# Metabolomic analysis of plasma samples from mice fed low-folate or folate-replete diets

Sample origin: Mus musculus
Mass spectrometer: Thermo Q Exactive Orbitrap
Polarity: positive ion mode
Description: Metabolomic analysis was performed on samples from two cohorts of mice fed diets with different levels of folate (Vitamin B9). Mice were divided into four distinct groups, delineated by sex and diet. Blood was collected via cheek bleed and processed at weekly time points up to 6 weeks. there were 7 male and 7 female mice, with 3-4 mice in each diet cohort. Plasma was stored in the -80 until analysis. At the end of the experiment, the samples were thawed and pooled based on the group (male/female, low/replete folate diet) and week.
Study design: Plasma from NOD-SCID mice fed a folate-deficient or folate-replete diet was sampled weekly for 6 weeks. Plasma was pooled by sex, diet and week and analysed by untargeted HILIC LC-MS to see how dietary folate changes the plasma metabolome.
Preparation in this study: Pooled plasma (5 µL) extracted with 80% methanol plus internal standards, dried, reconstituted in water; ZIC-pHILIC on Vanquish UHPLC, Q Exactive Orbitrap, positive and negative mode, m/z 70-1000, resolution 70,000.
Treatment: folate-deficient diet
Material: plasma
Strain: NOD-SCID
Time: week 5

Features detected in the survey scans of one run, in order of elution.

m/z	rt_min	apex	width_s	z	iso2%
666.617	3.56	1.1e5	18	-	-
195.088	3.56	9.1e4	10	-	-
192.888	3.56	7.4e4	37	-	-
367.159	3.56	6.7e4	12	-	-
273.144	3.56	6.4e4	7	-	-
872.768	3.58	2.8e5	129	-	-
262.201	3.58	1.8e5	28	-	-
190.098	3.58	1.3e5	17	-	-
253.118	3.58	7.8e4	44	-	-
167.107	3.58	7.7e4	41	-	-
87.044	3.58	6.6e4	22	-	-
377.145	3.60	1.3e5	23	-	-
204.123	3.60	1.2e5	26	-	-
283.165	3.60	1.0e5	70	-	-
798.596	3.60	6.4e4	10	-	-
318.170	3.60	6.3e4	16	-	-
112.051	3.62	1.3e5	17	-	-
91.971	3.62	1.1e5	23	-	-
140.054	3.62	9.4e4	17	-	-
920.768	3.62	7.8e4	94	-	-
328.202	3.62	6.7e4	12	-	-
838.557	3.64	9.4e4	38	-	-
871.756	3.64	6.9e4	12	-	-
168.102	3.64	6.1e4	16	-	-
84.284	3.66	6.9e5	17	-	-
160.097	3.66	2.4e5	19	-	-
233.113	3.66	1.5e5	55	-	-
267.170	3.66	9.4e4	28	-	-
841.067	3.66	9.3e4	12	-	-
232.142	3.66	8.7e4	10	-	-
113.035	3.66	8.6e4	14	-	-
715.620	3.66	8.5e4	34	-	-
804.403	3.66	8.3e4	12	-	-
251.160	3.66	8.3e4	14	-	-
141.066	3.66	7.8e4	59	-	-
184.170	3.66	7.0e4	12	-	-
85.028	3.68	7.9e4	20	-	-
85.076	3.70	5.5e5	5	-	-
120.044	3.70	2.0e5	19	-	-
281.149	3.70	1.2e5	34	-	-
84.056	3.70	9.8e4	13	-	-
125.082	3.70	8.6e4	34	-	-
621.815	3.70	7.2e4	12	-	-
118.123	3.72	4.1e5	18	-	-
873.771	3.72	1.7e5	126	-	-
205.118	3.72	1.3e5	18	-	-
90.066	3.72	1.2e5	8	-	-
240.102	3.72	1.0e5	23	-	-
178.108	3.72	8.7e4	10	-	-
186.160	3.72	6.8e4	20	-	-
155.081	3.72	6.8e4	47	-	-
166.086	3.72	6.7e4	22	-	-
185.077	3.72	6.4e4	50	-	-
874.783	3.76	3.2e5	150	-	-
142.086	3.76	2.4e5	95	-	-
151.061	3.76	2.1e5	10	-	-
876.797	3.76	2.0e5	91	-	-
92.045	3.76	1.1e5	16	-	-
666.617	3.76	8.6e4	44	-	-
215.103	3.76	7.7e4	34	-	-
849.770	3.78	7.0e4	24	-	-
746.604	3.78	6.5e4	28	-	-
227.139	3.78	6.2e4	8	-	-
169.134	3.78	6.1e4	7	-	-
244.133	3.78	6.1e4	35	-	-
90.066	3.80	1.1e5	6	-	-
100.112	3.80	8.0e4	43	-	-
119.090	3.80	6.5e4	30	-	-
210.113	3.80	6.4e4	28	-	-
150.055	3.82	3.1e5	13	-	-
271.074	3.82	2.4e5	22	-	-
84.508	3.82	2.2e5	7	-	-
690.616	3.82	2.2e5	126	-	-
84.620	3.82	1.1e5	10	-	-
241.093	3.82	1.0e5	14	-	-
331.002	3.82	9.6e4	35	-	-
312.130	3.82	8.4e4	18	-	-
359.131	3.82	6.9e4	14	-	-
102.091	3.82	6.4e4	26	-	-
134.071	3.82	6.2e4	6	-	-
168.066	3.84	3.9e5	13	-	-
124.039	3.84	3.4e5	19	-	-
902.813	3.84	1.2e5	138	-	-
195.123	3.84	1.0e5	145	-	-
257.165	3.84	1.0e5	160	-	-
786.657	3.84	1.0e5	7	-	-
261.121	3.84	9.3e4	105	-	-
193.095	3.84	6.2e4	8	-	-
870.752	3.86	1.0e5	98	-	-
222.079	3.86	7.5e4	18	-	-
229.155	3.88	2.8e5	46	-	-
132.102	3.88	1.1e5	31	-	-
842.401	3.90	1.1e5	23	-	-
84.508	3.92	2.2e5	14	-	-
209.102	3.92	1.3e5	28	-	-
282.010	3.92	1.1e5	16	-	-
923.787	3.92	7.0e4	20	-	-
84.284	3.94	6.3e5	24	-	-
87.175	3.94	1.0e5	15	-	-
764.520	3.94	6.9e4	8	-	-
202.017	3.94	6.6e4	10	-	-
107.070	3.94	6.3e4	14	-	-
212.081	3.96	1.5e5	21	-	-
182.118	3.96	7.2e4	18	-	-
228.123	3.96	7.1e4	8	-	-
195.069	3.96	6.8e4	14	-	-
165.102	3.96	6.7e4	17	-	-
251.047	3.96	6.7e4	24	-	-
745.556	3.96	6.7e4	26	-	-
103.087	3.98	3.7e5	8	-	-
231.134	3.98	2.9e5	37	-	-
110.071	3.98	2.5e5	10	-	-
151.098	3.98	1.9e5	7	-	-
128.082	3.98	1.7e5	7	-	-
84.056	3.98	1.7e5	10	-	-
136.087	3.98	1.1e5	115	-	-
172.072	3.98	1.1e5	16	-	-
142.098	3.98	9.3e4	19	-	-
138.103	3.98	8.2e4	17	-	-
896.768	4.00	2.0e5	138	-	-
125.082	4.00	1.4e5	15	-	-
877.802	4.00	1.2e5	92	-	-
84.620	4.00	1.1e5	19	-	-
620.165	4.00	7.5e4	13	-	-
240.036	4.00	7.4e4	20	-	-
610.539	4.00	6.0e4	20	-	-
900.799	4.02	2.0e5	114	-	-
120.066	4.02	1.4e5	17	-	-
137.082	4.02	1.3e5	10	-	-
255.134	4.02	1.2e5	41	-	-
162.022	4.02	1.1e5	30	-	-
89.618	4.02	1.1e5	36	-	-
276.180	4.02	8.7e4	23	-	-
152.082	4.02	8.3e4	26	-	-
794.603	4.02	7.8e4	18	-	-
205.118	4.02	7.3e4	29	-	-
143.154	4.02	7.3e4	37	-	-
188.165	4.02	7.2e4	12	-	-
139.112	4.02	6.9e4	24	-	-
169.097	4.02	6.2e4	48	-	-
206.081	4.04	7.4e5	15	1	-
137.046	4.04	2.6e5	20	-	-
188.071	4.04	1.5e5	14	-	-
91.971	4.04	1.1e5	20	-	-
139.075	4.04	1.0e5	42	-	-
253.093	4.04	9.6e4	17	-	-
208.097	4.04	9.6e4	26	-	-
160.076	4.04	9.2e4	15	-	-
336.180	4.04	8.4e4	76	-	-
144.102	4.04	7.3e4	42	-	-
87.063	4.04	7.2e4	32	-	-
370.354	4.06	2.9e5	116	-	-
257.980	4.06	1.8e5	12	-	-
189.123	4.06	8.8e4	55	-	-
153.066	4.06	6.8e4	27	-	-
871.755	4.06	6.5e4	18	-	-
136.076	4.08	5.4e5	21	-	-
268.104	4.08	2.4e5	20	-	-
254.102	4.08	2.0e5	19	-	-
128.107	4.08	9.3e4	55	-	-
187.108	4.08	6.3e4	38	-	-
121.028	4.08	6.0e4	14	-	-
846.751	4.10	9.9e4	70	-	-
169.061	4.12	2.6e5	27	-	-
182.081	4.12	2.3e5	23	-	-
190.107	4.12	2.1e5	50	-	-
405.199	4.12	1.7e5	71	-	-
922.783	4.12	8.7e4	66	1	-
145.061	4.12	8.3e4	53	-	-
170.081	4.12	7.2e4	23	-	-
147.044	4.12	6.7e4	17	-	-
244.118	4.12	6.0e4	42	-	-
74.060	4.14	1.9e5	131	-	-
901.802	4.14	1.2e5	152	-	-
180.102	4.14	1.1e5	67	-	-
87.175	4.14	9.9e4	43	-	-
396.916	4.14	8.5e4	76	-	-
96.064	4.14	6.5e4	27	-	-
123.080	4.14	6.2e4	7	-	-
634.539	4.14	6.1e4	13	-	-
224.092	4.16	5.8e5	20	-	-
85.076	4.16	3.3e5	10	-	-
156.102	4.16	2.5e5	26	-	-
178.086	4.16	2.3e5	23	-	-
261.144	4.16	1.7e5	36	-	-
99.055	4.16	1.2e5	151	-	-
142.097	4.16	8.8e4	31	-	-
143.082	4.17	1.5e5	43	-	-
115.075	4.17	9.4e4	47	-	-
90.066	4.17	9.2e4	14	-	-
163.098	4.17	8.1e4	30	-	-
135.117	4.17	7.7e4	23	-	-
208.155	4.17	7.1e4	48	-	-
166.117	4.17	6.5e4	13	-	-
169.134	4.17	6.2e4	17	-	-
257.113	4.19	2.0e5	20	-	-
174.112	4.19	1.0e5	29	-	-
165.055	4.19	7.5e4	14	-	-
246.074	4.19	7.5e4	17	-	-
744.589	4.19	7.3e4	20	-	-
